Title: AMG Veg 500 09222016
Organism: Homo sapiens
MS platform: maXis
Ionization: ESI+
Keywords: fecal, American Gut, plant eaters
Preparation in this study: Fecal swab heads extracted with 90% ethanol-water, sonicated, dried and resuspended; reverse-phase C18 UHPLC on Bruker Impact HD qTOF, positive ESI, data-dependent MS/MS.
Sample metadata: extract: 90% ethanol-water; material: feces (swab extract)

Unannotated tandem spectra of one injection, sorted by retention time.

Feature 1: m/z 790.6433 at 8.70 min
mz 227.2003 intensity 21
mz 228.2045 intensity 3
mz 283.2635 intensity 100
mz 284.2673 intensity 18
mz 309.2787 intensity 15
mz 310.2881 intensity 3
mz 311.2951 intensity 99
mz 312.2976 intensity 21
mz 313.2991 intensity 4
mz 790.6412 intensity 9

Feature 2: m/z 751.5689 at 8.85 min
mz 189.0884 intensity 3
mz 190.0985 intensity 1
mz 227.1997 intensity 2
mz 228.2031 intensity 2
mz 255.2365 intensity 1
mz 748.4928 intensity 1
mz 748.5311 intensity 1
mz 748.6253 intensity 4
mz 749.5173 intensity 2
mz 751.5699 intensity 100

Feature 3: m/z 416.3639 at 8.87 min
mz 122.0710 intensity 2
mz 123.0802 intensity 5
mz 135.0795 intensity 2
mz 150.0666 intensity 11
mz 151.0750 intensity 65
mz 152.0796 intensity 9
mz 177.0906 intensity 7
mz 191.1060 intensity 14
mz 205.1225 intensity 5
mz 416.3640 intensity 100

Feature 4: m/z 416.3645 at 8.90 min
mz 122.0728 intensity 3
mz 123.0805 intensity 5
mz 150.0674 intensity 8
mz 151.0747 intensity 57
mz 152.0802 intensity 7
mz 177.0912 intensity 5
mz 191.1065 intensity 13
mz 192.1095 intensity 2
mz 205.1218 intensity 4
mz 416.3649 intensity 100

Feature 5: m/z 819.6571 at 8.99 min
mz 227.2001 intensity 100
mz 228.2045 intensity 14
mz 255.2318 intensity 82
mz 256.2347 intensity 13
mz 283.2630 intensity 75
mz 284.2672 intensity 15
mz 311.2942 intensity 93
mz 312.2981 intensity 17

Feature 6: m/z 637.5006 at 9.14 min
mz 227.2000 intensity 4
mz 252.2667 intensity 3
mz 264.2682 intensity 17
mz 265.2695 intensity 2
mz 309.2747 intensity 2
mz 357.2784 intensity 7
mz 602.5865 intensity 5
mz 620.5985 intensity 6
mz 621.5981 intensity 3
mz 637.5012 intensity 100

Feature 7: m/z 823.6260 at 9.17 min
mz 227.2010 intensity 3
mz 255.2270 intensity 4
mz 256.2325 intensity 2
mz 283.2685 intensity 2
mz 309.2786 intensity 5
mz 310.2880 intensity 1
mz 311.2929 intensity 3
mz 820.6849 intensity 16
mz 821.6992 intensity 8
mz 823.6262 intensity 100

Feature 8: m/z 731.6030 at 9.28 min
mz 89.0620 intensity 3
mz 227.1994 intensity 100
mz 228.2027 intensity 14
mz 255.2315 intensity 70
mz 256.2342 intensity 14
mz 283.2629 intensity 85
mz 284.2668 intensity 10
mz 285.2699 intensity 3
mz 311.2922 intensity 90
mz 312.2966 intensity 18

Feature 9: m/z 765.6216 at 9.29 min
mz 101.0702 intensity 1
mz 260.1282 intensity 1
mz 283.2614 intensity 2
mz 311.2899 intensity 1
mz 312.2984 intensity 1
mz 762.5813 intensity 1
mz 763.5288 intensity 1
mz 763.5853 intensity 2
mz 763.6552 intensity 1
mz 765.6209 intensity 100

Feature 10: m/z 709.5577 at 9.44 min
mz 87.0433 intensity 1
mz 135.1133 intensity 1
mz 227.1949 intensity 1
mz 309.2759 intensity 2
mz 311.2998 intensity 1
mz 500.7411 intensity 1
mz 510.0847 intensity 1
mz 668.6789 intensity 1
mz 707.4518 intensity 1
mz 709.5591 intensity 100

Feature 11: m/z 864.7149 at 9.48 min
mz 81.0711 intensity 2
mz 95.0825 intensity 2
mz 255.2322 intensity 15
mz 256.2346 intensity 2
mz 283.2632 intensity 100
mz 284.2671 intensity 16
mz 311.2917 intensity 12
mz 613.4365 intensity 2
mz 864.7160 intensity 39

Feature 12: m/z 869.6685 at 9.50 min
mz 255.2367 intensity 1
mz 256.2379 intensity 1
mz 283.2598 intensity 5
mz 284.2638 intensity 3
mz 311.2815 intensity 1
mz 312.3029 intensity 1
mz 865.7292 intensity 3
mz 866.7267 intensity 2
mz 867.6083 intensity 1
mz 869.6721 intensity 100

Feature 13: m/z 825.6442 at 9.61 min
mz 283.2610 intensity 2
mz 284.2673 intensity 2
mz 821.6874 intensity 1
mz 822.6934 intensity 1
mz 825.6418 intensity 100

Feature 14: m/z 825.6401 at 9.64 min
mz 256.2341 intensity 1
mz 283.2648 intensity 6
mz 284.2677 intensity 2
mz 436.7451 intensity 1
mz 658.9519 intensity 1
mz 821.6764 intensity 2
mz 822.5416 intensity 1
mz 822.6008 intensity 1
mz 822.7188 intensity 1
mz 825.6437 intensity 100

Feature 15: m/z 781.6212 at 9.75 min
mz 283.2645 intensity 2
mz 284.2631 intensity 1
mz 496.2155 intensity 1
mz 621.4360 intensity 1
mz 693.9987 intensity 1
mz 777.6746 intensity 1
mz 778.6849 intensity 1
mz 779.3237 intensity 1
mz 779.4335 intensity 1
mz 781.6150 intensity 100

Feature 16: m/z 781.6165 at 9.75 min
mz 210.9152 intensity 1
mz 283.2700 intensity 1
mz 284.2630 intensity 1
mz 284.2876 intensity 1
mz 294.1632 intensity 1
mz 648.3869 intensity 1
mz 777.6631 intensity 2
mz 778.6631 intensity 1
mz 779.6697 intensity 1
mz 781.6168 intensity 100

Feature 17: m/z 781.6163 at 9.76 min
mz 97.1059 intensity 1
mz 283.2590 intensity 3
mz 284.2671 intensity 1
mz 312.2932 intensity 1
mz 327.3076 intensity 1
mz 621.2515 intensity 1
mz 752.6160 intensity 1
mz 779.6499 intensity 1
mz 779.7266 intensity 1
mz 781.6169 intensity 100

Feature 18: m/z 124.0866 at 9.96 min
mz 122.9724 intensity 4
mz 123.0867 intensity 8
mz 123.9636 intensity 12
mz 124.0857 intensity 100

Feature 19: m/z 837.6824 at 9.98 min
mz 311.2959 intensity 4
mz 312.2976 intensity 2
mz 313.3002 intensity 1
mz 833.7296 intensity 1
mz 834.7379 intensity 1
mz 837.6811 intensity 100

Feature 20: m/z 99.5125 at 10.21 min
mz 74.9382 intensity 10
mz 87.0092 intensity 6
mz 88.0046 intensity 9
mz 89.9540 intensity 5
mz 92.9475 intensity 4
mz 97.0089 intensity 100
mz 98.0065 intensity 14

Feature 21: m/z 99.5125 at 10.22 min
mz 74.9373 intensity 6
mz 87.0040 intensity 17
mz 88.0031 intensity 15
mz 89.9493 intensity 5
mz 96.0072 intensity 7
mz 97.0087 intensity 100

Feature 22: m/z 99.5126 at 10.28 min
mz 87.0043 intensity 94
mz 87.0895 intensity 5
mz 87.1024 intensity 5
mz 88.0059 intensity 9
mz 88.0227 intensity 4
mz 88.9534 intensity 3
mz 92.9470 intensity 5
mz 96.0089 intensity 100
mz 97.0089 intensity 97
mz 98.0062 intensity 13

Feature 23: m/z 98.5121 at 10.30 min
mz 86.0067 intensity 15
mz 86.9536 intensity 11
mz 87.0045 intensity 100
mz 87.0784 intensity 5
mz 88.0026 intensity 9
mz 93.0001 intensity 10
mz 95.0096 intensity 18
mz 96.0092 intensity 79
mz 96.0595 intensity 11
mz 97.0106 intensity 20

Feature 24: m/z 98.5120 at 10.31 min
mz 81.9603 intensity 11
mz 86.0065 intensity 23
mz 87.0056 intensity 100
mz 89.0517 intensity 4
mz 95.0279 intensity 17
mz 96.0102 intensity 90

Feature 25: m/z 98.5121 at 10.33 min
mz 86.0073 intensity 43
mz 87.0044 intensity 46
mz 92.9517 intensity 9
mz 94.9906 intensity 8
mz 95.0116 intensity 22
mz 96.0085 intensity 100
mz 97.0117 intensity 12

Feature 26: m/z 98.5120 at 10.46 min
mz 74.9525 intensity 11
mz 86.0065 intensity 9
mz 87.0046 intensity 63
mz 95.0099 intensity 46
mz 96.0090 intensity 100

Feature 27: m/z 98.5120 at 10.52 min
mz 86.0068 intensity 15
mz 87.0056 intensity 86
mz 88.0048 intensity 9
mz 95.0092 intensity 17
mz 95.9587 intensity 6
mz 96.0088 intensity 100
mz 97.0109 intensity 7

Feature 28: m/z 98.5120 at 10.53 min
mz 74.9518 intensity 5
mz 85.9999 intensity 4
mz 86.9829 intensity 6
mz 87.0042 intensity 100
mz 95.0116 intensity 26
mz 96.0094 intensity 93
mz 96.0507 intensity 6
mz 96.1043 intensity 2
mz 97.0109 intensity 5

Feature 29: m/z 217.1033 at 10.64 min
mz 83.0886 intensity 11
mz 133.9296 intensity 10
mz 149.9767 intensity 13
mz 151.9362 intensity 11
mz 153.9276 intensity 12
mz 175.9962 intensity 10
mz 177.9334 intensity 14
mz 196.9355 intensity 12
mz 205.9389 intensity 12
mz 217.1060 intensity 100

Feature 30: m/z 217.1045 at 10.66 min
mz 88.9528 intensity 7
mz 110.9154 intensity 8
mz 135.0086 intensity 15
mz 151.9362 intensity 22
mz 153.9569 intensity 12
mz 170.9107 intensity 11
mz 171.9535 intensity 14
mz 186.9377 intensity 8
mz 202.9611 intensity 9
mz 217.1053 intensity 100
